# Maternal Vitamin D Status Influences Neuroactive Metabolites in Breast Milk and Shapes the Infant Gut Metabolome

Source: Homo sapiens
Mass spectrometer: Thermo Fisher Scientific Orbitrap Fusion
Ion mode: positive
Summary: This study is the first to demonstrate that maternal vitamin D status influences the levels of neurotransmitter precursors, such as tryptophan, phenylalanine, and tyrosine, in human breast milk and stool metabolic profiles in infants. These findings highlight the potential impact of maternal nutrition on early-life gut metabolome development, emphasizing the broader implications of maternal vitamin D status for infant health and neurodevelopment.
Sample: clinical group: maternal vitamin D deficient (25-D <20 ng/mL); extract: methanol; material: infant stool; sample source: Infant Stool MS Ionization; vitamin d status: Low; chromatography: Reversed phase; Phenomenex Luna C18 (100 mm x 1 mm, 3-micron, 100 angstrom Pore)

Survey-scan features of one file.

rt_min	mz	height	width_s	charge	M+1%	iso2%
20.23	502.2828	3.6e4	14	1	32	-
20.24	219.1743	1.7e4	12	-	-	-
20.25	200.9724	4.5e4	422	-	-	-
20.26	156.9907	1.2e5	57	-	-	-
20.26	174.1277	4.2e4	12	-	-	-
20.26	534.2539	1.5e4	9	-	-	-
20.27	165.9829	3.0e4	57	-	-	-
20.28	371.3006	7.0e4	5	-	-	-
20.28	219.1128	3.8e4	10	1	15	-
20.28	517.2274	2.0e4	11	-	-	-
20.29	112.0180	1.1e5	52	-	-	-
20.29	562.2850	1.8e4	9	-	-	-
20.31	129.0546	1.0e5	6	-	-	-
20.34	411.3578	3.4e4	10	-	-	-
20.35	417.3766	3.3e4	136	-	-	-
20.35	300.2016	1.7e4	331	-	-	-
20.35	371.3007	6.5e4	6	-	-	-
20.37	129.0546	1.1e5	6	-	-	-
20.37	371.3283	4.4e4	12	-	-	-
20.41	210.1853	4.8e4	10	1	16	-
20.41	244.2271	2.8e4	12	-	-	-
20.42	195.1016	1.7e4	18	-	-	-
20.46	258.8865	1.6e4	190	-	-	-
20.47	371.3006	5.8e4	3	1	23	-
20.47	227.2005	5.8e4	11	-	-	-
20.47	386.3990	8.7e4	10	1	29	-
20.49	209.1900	2.1e4	12	-	-	-
20.51	416.3732	1.2e5	168	-	-	-
20.51	240.1805	1.8e4	80	-	-	-
20.52	202.1802	5.0e4	771	-	-	-
20.56	371.3004	5.3e4	2	-	-	-
20.59	129.0546	1.0e5	4	-	-	-
20.61	371.3005	6.6e4	3	-	-	-
20.67	170.0964	9.1e4	12	1	14	-
20.68	372.3041	1.5e4	9	-	-	-
20.68	371.2272	1.5e4	11	-	-	-
20.71	192.1383	1.5e4	12	-	-	-
20.74	413.3047	2.1e4	10	1	35	-
20.75	129.0546	1.1e5	3	-	-	-
20.76	371.3006	6.7e4	10	-	-	-
20.82	371.3003	7.0e4	3	1	25	-
20.83	371.2660	1.6e4	2	-	-	-
20.84	129.0546	1.1e5	7	-	-	-
20.86	224.1182	1.9e4	21	-	-	-
20.90	546.4874	2.6e4	11	1	52	-
20.90	218.1652	1.7e4	18	-	-	-
20.92	129.0546	1.1e5	5	-	-	-
20.92	190.1339	1.6e4	28	-	-	-
20.93	394.2772	3.5e4	10	-	-	-
20.94	229.0859	1.0e5	11	1	18	-
20.95	371.3287	5.9e4	38	-	-	-
20.97	428.3813	3.8e4	323	-	-	-
20.98	371.3006	6.3e4	4	1	24	-
20.98	354.2851	2.3e4	10	-	-	-
20.99	371.3421	1.5e4	1	-	-	-
21.00	189.1274	1.7e4	38	-	-	-
21.01	201.1274	1.5e4	39	-	-	-
21.03	532.2932	2.2e4	16	-	-	-
21.03	372.3040	1.5e4	2	-	-	-
21.05	129.0546	1.1e5	6	-	-	-
21.06	371.3006	6.8e4	12	-	-	-
21.08	358.2953	1.8e4	11	1	27	-
21.10	399.3579	3.4e4	10	1	29	-
21.10	197.1536	3.2e4	14	-	-	-
21.11	165.9829	3.0e4	9	-	-	-
21.14	253.1798	5.0e4	12	-	-	-
21.15	129.0546	1.2e5	5	-	-	-
21.15	372.3039	1.5e4	8	-	-	-
21.18	129.0546	1.1e5	3	-	-	-
21.19	147.0652	9.4e4	30	-	-	-
21.19	400.4146	3.7e4	10	1	28	-
21.19	281.2475	2.4e4	15	1	26	-
21.22	165.9829	2.8e4	7	-	-	-
21.24	299.2580	4.3e4	11	-	-	-
21.25	156.9907	1.2e5	220	-	-	-
21.25	112.9668	2.6e4	424	-	-	-
21.25	371.2663	1.4e4	16	-	-	-
21.25	516.2984	2.9e4	16	-	-	-
21.27	112.0180	1.2e5	57	-	-	-
21.28	371.3007	7.6e4	12	1	24	-
21.28	400.2803	5.9e4	9	1	21	-
21.30	129.0546	1.1e5	3	-	-	-
21.30	372.3038	1.4e4	2	-	-	-
21.31	392.2541	3.1e4	9	-	-	-
21.31	437.3118	1.9e4	9	-	-	-
21.31	371.2918	1.4e4	5	-	-	-
21.33	295.2267	1.8e4	16	-	-	-
21.35	371.3288	6.5e4	22	-	-	-
21.35	165.9829	2.9e4	5	-	-	-
21.35	372.3039	1.5e4	4	-	-	-
21.42	236.2220	1.9e4	9	-	-	-
21.42	219.1955	6.1e4	11	1	15	-
21.42	372.3039	1.5e4	5	-	-	-
21.45	371.3660	1.6e4	9	-	-	-
21.45	112.0180	1.2e5	13	-	-	-
21.47	285.9323	2.5e4	9	-	-	-
21.47	430.8878	1.8e4	9	-	-	-
21.47	372.3034	1.6e4	4	-	-	-
21.48	251.1278	2.1e4	12	-	-	-
21.48	283.9353	1.5e4	7	-	-	-
